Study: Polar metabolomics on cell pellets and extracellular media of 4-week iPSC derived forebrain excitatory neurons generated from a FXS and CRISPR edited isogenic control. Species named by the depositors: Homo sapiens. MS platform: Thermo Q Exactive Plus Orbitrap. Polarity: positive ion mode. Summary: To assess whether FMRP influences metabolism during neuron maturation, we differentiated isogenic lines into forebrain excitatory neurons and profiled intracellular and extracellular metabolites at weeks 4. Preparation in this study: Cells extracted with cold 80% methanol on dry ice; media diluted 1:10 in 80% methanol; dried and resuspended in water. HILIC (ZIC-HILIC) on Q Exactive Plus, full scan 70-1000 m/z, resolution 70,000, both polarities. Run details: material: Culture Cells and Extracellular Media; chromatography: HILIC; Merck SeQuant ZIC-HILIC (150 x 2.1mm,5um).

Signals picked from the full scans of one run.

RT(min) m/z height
4.78 190.086 4.6e6
4.78 131.049 3.9e6
4.78 518.213 6.2e5
4.78 119.073 6.0e5
4.81 166.086 5.3e8
4.81 120.081 3.9e8
4.81 121.084 3.4e7
4.81 118.065 1.1e7
4.81 149.060 4.9e6
4.81 74.097 3.5e6
4.81 172.106 2.5e6
4.81 167.083 2.1e6
4.81 148.076 9.3e5
4.81 161.108 8.1e5
4.83 144.081 1.5e7
4.83 207.113 4.2e6
4.83 107.050 3.9e6
4.83 210.050 3.6e6
4.85 131.049 4.0e6
4.85 166.079 3.4e6
4.85 171.113 2.6e6
4.85 120.077 2.5e6
4.85 91.055 2.4e6
4.85 104.058 1.9e6
4.85 121.078 1.6e6
4.85 166.096 1.3e6
4.85 166.102 1.2e6
4.85 120.087 9.6e5
4.85 166.075 8.4e5
4.85 397.111 7.6e5
4.85 102.047 6.7e5
4.85 166.108 6.2e5
4.88 120.077 2.0e6
4.88 126.101 1.7e6
4.88 166.072 1.3e6
4.88 188.068 1.0e6
4.88 119.069 9.7e5
4.88 387.195 9.6e5
4.88 105.070 6.2e5
4.90 244.098 9.9e5
4.92 74.097 4.0e6
4.92 121.078 8.4e5
4.95 234.077 2.6e6
4.95 294.155 9.9e5
4.95 156.077 7.6e5
5.02 250.051 6.8e5
5.04 131.118 8.6e5
5.04 118.087 7.2e5
5.12 86.097 3.2e6
5.16 88.076 3.5e6
5.16 72.081 2.0e6
5.16 87.100 6.0e5
5.19 113.108 2.3e6
5.24 104.071 9.3e5
5.24 176.066 6.8e5
5.26 171.113 2.5e6
5.26 113.108 2.2e6
5.29 86.097 3.7e7
5.29 139.119 1.6e6
5.29 283.070 7.1e5
5.31 74.097 4.5e6
5.31 277.062 3.4e6
5.31 302.114 7.4e5
5.33 124.087 1.4e6
5.33 500.190 9.3e5
5.36 168.077 7.8e5
5.38 737.285 4.2e6
5.38 739.282 6.4e5
5.40 74.097 4.4e6
5.40 975.383 9.2e5
5.43 284.164 8.2e6
5.43 88.076 3.3e6
5.43 450.193 1.2e6
5.43 239.064 6.4e5
5.45 460.215 9.0e5
5.47 86.097 8.5e7
5.47 239.126 1.6e6
5.50 238.986 1.5e6
5.50 132.096 1.5e6
5.50 477.240 1.1e6
5.50 99.091 1.0e6
5.52 86.097 2.0e8
5.52 715.303 8.5e6
5.52 953.401 1.4e6
5.52 221.095 1.0e6
5.55 239.106 1.5e9
5.55 477.205 1.9e8
5.55 132.097 2.9e6
5.55 152.037 7.8e5
5.57 370.200 4.1e7
5.57 240.104 7.3e6
5.57 132.097 2.7e6
5.57 86.101 7.2e5
5.59 80.050 1.1e6
5.62 132.102 3.9e8
5.62 86.097 2.1e8
5.62 133.105 2.7e7
5.62 116.071 2.5e6
5.62 477.232 1.0e6
5.62 87.094 8.7e5
